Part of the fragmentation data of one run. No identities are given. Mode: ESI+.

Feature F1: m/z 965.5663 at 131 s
459.218=0.04
464.315=0.04
502.272=0.03
649.405=0.23
656.267=0.03
845.620=0.72
861.474=0.05
879.486=0.04
904.519=0.22
905.649=0.15
922.523=0.06
965.567=1.00

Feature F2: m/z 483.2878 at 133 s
136.931=0.08
192.962=0.04
240.229=0.04
292.306=0.13
303.185=0.04
310.310=0.13
342.306=0.37
401.267=0.06
441.208=0.37
446.227=0.04
446.298=0.06
459.219=0.36
464.312=0.12
483.287=1.00

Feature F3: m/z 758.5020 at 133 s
441.208=0.63
502.259=1.00
758.502=0.67

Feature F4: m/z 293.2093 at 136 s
91.057=0.04
102.126=0.12
163.066=0.16
167.060=0.05
173.011=0.03
192.112=0.11
210.131=0.03
210.159=0.18
232.042=0.09
237.109=0.03
256.959=0.14
265.230=0.06
275.171=0.06
293.209=1.00

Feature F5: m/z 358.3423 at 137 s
59.063=0.28
228.090=0.05
229.041=0.04
256.964=0.16
341.095=1.00
358.342=0.36

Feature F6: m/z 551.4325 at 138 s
88.114=0.14
184.075=1.00
185.074=0.41
295.198=0.50
309.135=0.09
386.319=0.13
430.213=0.31
464.299=0.37
464.328=0.37
491.155=0.33
491.191=0.15
491.223=0.11
491.255=0.47
491.274=0.12

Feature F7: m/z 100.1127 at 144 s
53.041=0.05
55.058=1.00
83.088=0.83
100.115=0.84

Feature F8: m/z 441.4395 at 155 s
59.063=0.07
88.115=0.65
321.213=1.00
381.237=0.20
381.259=0.08
383.305=0.08
441.445=0.95

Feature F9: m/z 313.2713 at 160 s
91.055=0.71
149.023=1.00
149.046=0.06
205.084=0.21
205.107=0.05

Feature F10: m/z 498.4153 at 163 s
216.063=0.07
294.314=0.22
312.324=0.08
344.943=0.04
372.969=0.08
448.319=0.08
466.330=0.75
498.414=1.00

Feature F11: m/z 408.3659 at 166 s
88.115=0.07
149.024=1.00
167.032=0.14
195.121=0.13
279.158=0.12
391.284=0.53
391.344=0.31
408.369=0.16

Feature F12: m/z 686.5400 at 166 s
133.086=0.02
177.114=0.03
221.146=0.02
299.297=0.01
343.317=0.02
459.273=0.02
506.256=0.01
643.255=0.01
643.359=0.01
651.424=0.04
651.503=0.01
669.493=0.07
669.525=0.10
686.538=1.00

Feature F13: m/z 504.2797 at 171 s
161.963=0.03
443.226=0.57
461.245=0.04
504.280=1.00

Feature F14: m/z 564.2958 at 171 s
161.964=0.04
443.222=0.63
461.231=0.06
504.277=1.00
564.300=0.31

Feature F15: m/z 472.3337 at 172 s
161.017=0.08
349.338=0.10
411.284=0.20
411.302=0.04
429.294=0.76
429.390=0.06
472.337=1.00

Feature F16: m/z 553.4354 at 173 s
88.113=0.19
294.315=0.16
312.335=0.11
466.328=1.00
495.361=0.34
553.429=0.98

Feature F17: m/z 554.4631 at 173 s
207.032=0.10
223.065=0.24
267.000=0.21
281.051=0.23
297.085=0.07
355.070=0.71
371.102=1.00
467.332=0.08
537.149=0.12
537.436=0.17
554.464=0.63

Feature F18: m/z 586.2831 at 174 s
243.968=0.12
488.311=0.08
499.381=0.07
525.227=1.00
526.256=0.74
526.293=0.05
586.279=0.65

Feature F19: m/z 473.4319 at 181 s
88.078=0.04
88.114=0.96
473.432=1.00

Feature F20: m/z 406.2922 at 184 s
84.077=0.13
88.113=0.12
100.117=0.11
207.033=0.09
222.142=0.09
223.062=0.15
248.163=0.29
266.171=0.56
283.265=1.00
323.096=0.14
323.224=0.31
324.228=0.18
371.222=0.11
389.264=0.12

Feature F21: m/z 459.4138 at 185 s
59.062=0.11
74.096=0.23
205.998=0.39
253.256=0.19
325.183=0.21
325.200=0.28
338.192=0.17
339.205=1.00
341.380=0.14
376.205=0.38
399.297=0.23
424.354=0.24
441.339=0.33
442.267=0.33

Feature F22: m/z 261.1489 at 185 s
54.991=0.13
98.977=1.00
99.979=0.13
99.983=0.05
107.077=0.07
140.008=0.13
141.004=0.20
159.004=0.09
159.034=0.23
160.000=0.10
160.039=0.20
201.028=0.42

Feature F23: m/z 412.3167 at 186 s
100.112=0.12
275.259=0.25
311.296=0.06
330.251=0.09
351.309=0.18
352.313=1.00
395.264=0.05
395.352=0.04

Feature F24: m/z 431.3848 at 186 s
88.111=0.03
102.126=0.02
211.091=0.03
244.193=0.02
267.117=0.03
311.301=0.02
312.297=0.42
313.266=0.02
330.251=0.11
373.178=0.12
413.289=0.05
416.238=0.03
431.389=1.00

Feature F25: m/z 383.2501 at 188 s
323.228=1.00
383.254=0.35

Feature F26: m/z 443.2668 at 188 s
309.211=0.14
323.226=1.00
383.262=0.22
425.370=0.08

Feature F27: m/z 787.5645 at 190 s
309.210=0.18
383.242=0.07
401.265=0.09
443.262=1.00
635.490=0.04
653.502=0.07
667.510=0.07
667.547=0.05
727.539=0.29
787.567=0.82

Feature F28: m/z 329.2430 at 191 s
80.973=0.01
98.984=0.12
174.993=0.04
176.988=0.03
250.995=0.01
251.004=0.02
252.999=0.06
255.122=0.01
311.294=0.01
311.322=0.02
312.176=0.01
312.294=0.03
312.308=0.01
329.242=1.00

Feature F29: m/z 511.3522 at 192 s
59.064=0.24
184.075=0.02
331.220=0.04
369.349=0.01
370.343=0.12
451.207=0.03
451.309=0.04
493.355=0.04
511.351=1.00

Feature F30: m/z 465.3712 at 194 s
126.024=0.05
323.225=0.20
383.246=0.06
405.228=1.00
417.255=0.27
418.377=0.04
424.334=0.04
448.333=0.12

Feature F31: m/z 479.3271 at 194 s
59.063=0.19
88.113=0.85
89.116=0.14
431.266=0.04
479.328=1.00

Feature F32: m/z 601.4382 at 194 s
59.067=0.10
413.307=0.08
415.257=0.10
416.267=0.08
439.213=0.06
481.214=1.00
525.372=0.08
541.275=0.18
541.310=0.07

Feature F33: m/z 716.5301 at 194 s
171.101=0.06
227.127=0.13
397.223=0.27
415.233=0.14
511.401=0.33
536.456=0.03
601.497=0.03
601.525=0.03
681.496=0.59
698.522=0.03
699.498=0.14
716.529=1.00

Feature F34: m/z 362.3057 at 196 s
95.087=0.06
123.119=0.04
241.988=0.05
253.254=0.16
271.262=0.04
279.182=0.05
327.290=1.00
345.198=0.05
345.301=0.68
362.309=0.95

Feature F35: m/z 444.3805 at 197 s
59.063=0.31
324.231=0.02
427.305=0.03
444.379=1.00

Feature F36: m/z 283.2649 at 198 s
84.081=0.22
102.971=0.49
114.963=1.00
162.990=0.21
163.027=0.84
171.027=0.27
180.987=0.33
196.142=0.37
199.142=0.17
223.112=0.18
227.095=0.55
255.217=0.26
265.206=0.20
283.267=0.96

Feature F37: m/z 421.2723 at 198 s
88.112=0.06
113.003=0.22
169.026=0.81
257.006=0.14
338.966=0.05
361.051=0.03
368.347=0.12
386.347=0.06
421.272=1.00

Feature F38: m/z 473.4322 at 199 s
88.077=0.06
88.113=1.00
413.265=0.32
414.261=0.05
473.432=1.00

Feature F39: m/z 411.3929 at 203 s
59.064=0.03
74.065=0.04
88.113=0.06
140.109=0.04
149.024=0.02
150.028=0.02
151.025=0.03
156.138=0.04
256.272=0.02
310.186=0.04
351.309=0.04
394.284=0.03
396.366=0.06
411.396=1.00

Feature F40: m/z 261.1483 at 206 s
54.987=0.06
98.976=1.00
99.980=0.19
140.002=0.25
141.007=0.23
141.045=0.24
159.004=0.14
159.029=0.06
159.999=0.19
160.037=0.36
201.060=0.43
201.108=0.07
219.088=0.11

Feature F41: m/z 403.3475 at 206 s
158.108=0.02
174.141=0.02
244.182=0.04
367.316=0.03
368.334=0.03
385.314=0.04
385.339=0.40
403.352=1.00

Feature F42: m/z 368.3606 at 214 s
59.063=0.74
88.115=0.17
248.070=0.07
267.161=0.07
281.169=0.07
281.201=0.08
308.014=0.08
310.314=0.08
326.194=0.07
333.204=0.06
351.204=0.10
351.236=0.07
351.316=0.10
368.363=1.00

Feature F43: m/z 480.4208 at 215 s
88.113=1.00
89.117=0.34
339.287=0.12
439.310=0.05
463.401=0.14

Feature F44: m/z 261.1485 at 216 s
98.975=1.00
99.980=0.44
139.999=0.28
140.004=0.19
140.995=0.23
141.008=0.15
158.996=0.49
159.036=0.28
160.002=0.24
160.037=0.28
200.053=0.18
201.062=0.34
201.074=0.32
201.097=0.47

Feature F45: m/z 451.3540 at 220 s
59.063=0.17
60.065=0.04
60.084=0.03
61.087=0.01
88.113=0.02
127.088=0.02
149.026=0.02
223.078=0.02
348.316=0.02
364.222=0.03
392.289=0.05
393.250=0.03
409.206=0.02
451.350=1.00

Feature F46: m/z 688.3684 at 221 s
105.072=0.10
133.086=0.12
177.113=0.07
285.169=0.13
403.206=0.08
431.231=0.29
503.307=0.53
511.256=0.11
549.276=0.15
551.286=0.38
628.252=0.15
671.349=0.70
671.440=0.09
688.371=1.00

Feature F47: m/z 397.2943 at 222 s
100.116=0.01
155.034=0.11
173.039=0.13
285.168=0.17
285.192=0.02
296.186=0.04
314.154=0.02
334.927=0.03
336.992=0.02
337.096=0.02
337.186=0.02
337.235=0.02
338.974=0.02
397.294=1.00

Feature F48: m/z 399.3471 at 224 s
57.073=0.13
88.114=0.16
101.101=0.12
175.015=0.11
199.074=0.49
200.075=0.14
256.965=0.50
299.163=1.00
338.972=0.80
339.002=0.11
381.329=0.12
382.233=0.12
382.245=0.22
382.261=0.12

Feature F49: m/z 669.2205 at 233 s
59.063=0.12
279.090=0.07
279.130=0.06
279.171=0.01
413.255=0.02
413.282=0.10
512.859=0.03
545.233=0.04
669.220=1.00

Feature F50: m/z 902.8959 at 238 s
767.290=0.08
768.293=0.06
807.321=0.06
808.325=0.05
885.367=0.81
886.370=1.00

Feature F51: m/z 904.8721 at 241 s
769.295=0.07
809.326=0.06
885.367=0.34
886.371=0.11
887.373=1.00
888.376=0.45
904.869=0.09

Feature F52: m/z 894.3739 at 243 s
689.246=0.04
767.273=0.05
768.292=0.07
807.328=0.07
808.309=0.04
885.364=1.00
886.370=0.95
894.385=0.11

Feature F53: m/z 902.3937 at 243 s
649.211=0.07
689.241=0.08
767.287=0.17
807.319=0.14
885.367=1.00
886.367=0.08
886.618=0.05
887.088=0.07
887.334=0.15
887.545=0.07
887.766=0.06
902.394=0.14

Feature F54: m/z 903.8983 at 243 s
768.292=0.09
808.323=0.07
885.369=0.15
886.369=1.00
887.372=0.65
888.375=0.11

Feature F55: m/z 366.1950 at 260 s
88.114=0.33
201.050=0.17
279.096=1.00
282.181=0.06
349.303=0.10

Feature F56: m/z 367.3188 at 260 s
88.113=0.09
89.117=0.04
201.048=0.02
202.122=0.02
263.020=0.02
279.095=0.08
280.097=0.26
280.166=0.03
280.191=0.02
280.206=0.04
284.171=0.02
349.259=0.02
350.298=0.02
367.320=1.00

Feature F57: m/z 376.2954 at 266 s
81.068=0.02
88.115=0.04
256.954=0.02
256.966=0.07
263.149=0.02
267.268=0.01
293.165=0.04
299.272=0.03
341.200=0.04
341.299=0.15
359.302=0.01
359.319=0.05
374.271=0.03
376.300=1.00

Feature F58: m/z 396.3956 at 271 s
59.064=1.00
338.341=0.21
396.395=0.87

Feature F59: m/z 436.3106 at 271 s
149.023=0.79
167.035=0.18
261.149=0.05
279.160=0.21
374.267=0.06
374.284=0.10
376.290=1.00
391.285=0.97
419.340=0.09

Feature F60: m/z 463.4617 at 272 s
58.067=0.01
88.111=0.03
123.116=0.04
180.001=0.01
309.196=0.01
324.338=0.03
390.371=0.16
403.280=0.04
428.255=0.24
446.434=0.03
463.463=1.00

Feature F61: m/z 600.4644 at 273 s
89.061=0.02
133.087=0.05
177.116=0.04
262.976=0.02
283.095=0.02
327.204=0.01
371.242=0.02
413.276=0.02
414.275=0.01
415.259=0.19
505.155=0.04
583.421=0.01
583.443=0.01
600.465=1.00

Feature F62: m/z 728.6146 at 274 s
149.025=0.46
167.031=0.10
279.160=0.25
338.342=0.09
339.293=0.89
390.281=0.41
391.286=1.00
587.524=0.14
587.541=0.10
613.552=0.08
668.365=0.13
669.442=0.08
669.460=0.13
710.553=0.16

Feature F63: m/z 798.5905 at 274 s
149.024=0.23
167.034=0.06
261.148=0.05
279.160=0.07
391.285=1.00
780.556=0.05

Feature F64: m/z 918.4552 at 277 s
503.187=0.83
831.430=0.32
918.460=1.00

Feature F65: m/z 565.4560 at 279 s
88.112=0.02
123.120=0.06
175.148=0.03
208.089=0.03
224.095=0.05
251.172=0.03
252.185=0.13
266.195=0.02
281.184=0.09
297.183=0.07
505.223=0.03
519.465=0.04
563.659=0.02
565.460=1.00

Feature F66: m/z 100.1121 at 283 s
53.042=0.04
55.057=1.00
83.087=0.76
100.114=0.80

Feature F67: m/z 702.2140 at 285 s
207.031=0.04
223.064=0.12
267.000=0.11
281.052=0.19
297.084=0.08
341.020=0.25
355.071=0.55
371.103=0.50
429.089=0.35
445.120=0.30
463.124=0.03
519.142=0.03
667.176=0.13
702.212=1.00

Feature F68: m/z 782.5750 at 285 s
184.071=0.12
265.275=0.12
504.510=0.10
520.501=0.16
522.504=0.19
577.519=0.09
597.487=0.74
599.500=0.38
623.491=0.11
682.559=0.44
684.571=1.00
700.581=0.11
702.583=0.32
723.495=0.31

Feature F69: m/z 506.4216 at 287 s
88.073=0.05
88.114=1.00
123.117=0.14
124.119=0.04
366.327=0.06
367.342=0.12
432.384=0.14
433.384=0.83
504.855=0.05

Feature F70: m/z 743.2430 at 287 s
59.061=0.13
59.073=0.05
184.081=0.04
262.243=0.10
352.348=0.13
352.363=0.06
353.360=0.09
602.514=0.30
628.527=0.10
725.530=0.04
725.555=0.17
725.582=0.17
726.510=0.43
743.253=1.00

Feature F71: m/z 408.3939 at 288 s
149.023=1.00
167.033=0.14
279.162=0.06
391.284=0.44
408.396=0.07

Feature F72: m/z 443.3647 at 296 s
89.125=0.04
149.068=0.01
149.080=0.03
187.146=0.03
323.233=0.11
339.000=0.06
339.014=0.10
366.333=0.13
383.342=0.05
425.372=0.02
443.369=1.00

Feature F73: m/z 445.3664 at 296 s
139.069=0.05
165.090=0.06
316.175=0.02
385.353=0.13
400.255=0.07
403.347=0.07
404.291=0.07
417.380=0.07
427.359=0.02
428.308=0.04
428.371=0.05
445.365=1.00

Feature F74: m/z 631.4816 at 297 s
59.061=0.05
59.078=0.01
366.342=0.02
376.259=0.03
426.410=0.03
443.364=0.14
443.393=0.03
518.309=0.03
555.419=0.09
571.370=0.02
572.381=0.10
573.384=0.02
573.431=0.08
631.476=1.00

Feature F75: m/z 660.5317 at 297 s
88.114=0.05
125.000=0.05
184.073=1.00
443.365=0.14
519.436=0.10
545.452=0.07
573.433=0.05

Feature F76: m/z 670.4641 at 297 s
105.077=0.03
119.085=0.03
249.107=0.03
262.247=0.11
385.295=0.09
519.364=0.04
519.389=0.04
625.388=0.09
625.415=0.13
653.448=0.09
670.462=1.00

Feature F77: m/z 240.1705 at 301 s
84.085=0.12
85.042=0.33
127.087=1.00
133.084=0.08
139.084=0.06
149.016=0.06
164.081=0.09
180.977=0.09
180.982=0.05
195.125=0.07
198.124=0.07
198.161=0.12
223.124=0.15
240.168=0.41

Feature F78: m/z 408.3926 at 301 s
149.024=1.00
167.034=0.14
279.159=0.11
391.285=0.56
408.396=0.21

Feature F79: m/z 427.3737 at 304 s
59.063=0.30
88.112=0.18
88.121=0.49
102.133=0.46
165.085=0.50
185.119=0.27
307.186=0.91
315.177=0.69
368.181=1.00
409.379=0.53

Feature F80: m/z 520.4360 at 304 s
88.115=1.00
102.126=0.29
123.116=0.07
129.106=0.09
267.002=0.06
371.096=0.07
391.225=0.05
414.273=0.16
433.251=0.11
447.394=0.23
447.415=0.11
503.311=0.32
520.429=0.83

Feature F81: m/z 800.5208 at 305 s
280.162=0.14
285.242=0.45
313.276=0.34
391.295=0.22
392.295=0.22
393.293=0.24
410.382=0.17
523.474=1.00
541.483=0.33
713.420=0.17
720.527=0.15
720.557=0.59
783.547=0.14
800.530=0.79

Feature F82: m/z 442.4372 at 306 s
59.063=0.52
88.114=0.05
100.111=0.03
359.227=0.02
425.318=0.08
442.436=1.00

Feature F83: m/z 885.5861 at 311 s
625.522=0.07
699.532=0.10
700.539=1.00

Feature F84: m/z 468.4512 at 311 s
59.062=0.20
88.116=0.09
89.059=0.10
133.082=0.13
133.091=0.03
177.111=0.10
283.176=0.53
321.087=0.04
381.312=0.04
451.356=0.22
468.453=1.00

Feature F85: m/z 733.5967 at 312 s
184.072=0.72
185.083=0.08
675.546=1.00
731.263=0.04

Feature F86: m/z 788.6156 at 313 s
184.072=0.15
599.494=0.08
599.515=0.03
603.530=0.27
608.558=0.01
625.307=0.01
728.404=0.07
729.518=0.01
730.532=0.02
770.624=0.01
788.611=1.00

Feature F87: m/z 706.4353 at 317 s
104.109=0.01
124.998=0.02
184.073=0.30
185.077=0.03
186.072=0.02
523.501=0.04
531.311=0.02
587.340=0.02
590.373=0.05
590.387=0.01
646.405=0.07
647.498=0.02
704.293=0.03
706.434=1.00

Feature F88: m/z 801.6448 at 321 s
184.073=0.21
391.286=0.02
392.287=0.03
393.295=0.02
503.290=0.04
602.526=0.02
618.450=0.04
621.597=0.02
709.579=0.03
716.468=0.02
739.510=0.04
741.485=0.02
742.450=0.05
801.641=1.00

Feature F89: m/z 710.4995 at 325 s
247.240=0.02
252.268=0.04
264.271=0.34
282.278=0.01
518.538=0.02
519.483=0.06
530.528=0.12
530.560=0.03
532.545=0.02
548.548=0.09
693.530=0.02
710.505=1.00

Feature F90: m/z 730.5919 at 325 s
59.065=0.03
184.073=0.13
264.266=0.06
265.268=0.03
266.277=0.01
339.293=0.03
492.479=0.04
532.538=0.03
549.547=0.02
550.547=0.03
654.534=0.10
672.543=0.06
712.600=0.14
730.588=1.00

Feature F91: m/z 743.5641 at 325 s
184.073=0.15
306.284=0.11
308.284=0.08
332.296=0.09
352.364=0.13
354.275=0.08
599.515=0.09
600.511=1.00
602.513=0.12
602.540=0.13
628.534=0.33
684.413=0.17
684.479=0.16
726.517=0.24

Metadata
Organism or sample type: Mus musculus
Sample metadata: enos background: +/+; material: sciatic nerve; health: control; genotype: db/m
Title: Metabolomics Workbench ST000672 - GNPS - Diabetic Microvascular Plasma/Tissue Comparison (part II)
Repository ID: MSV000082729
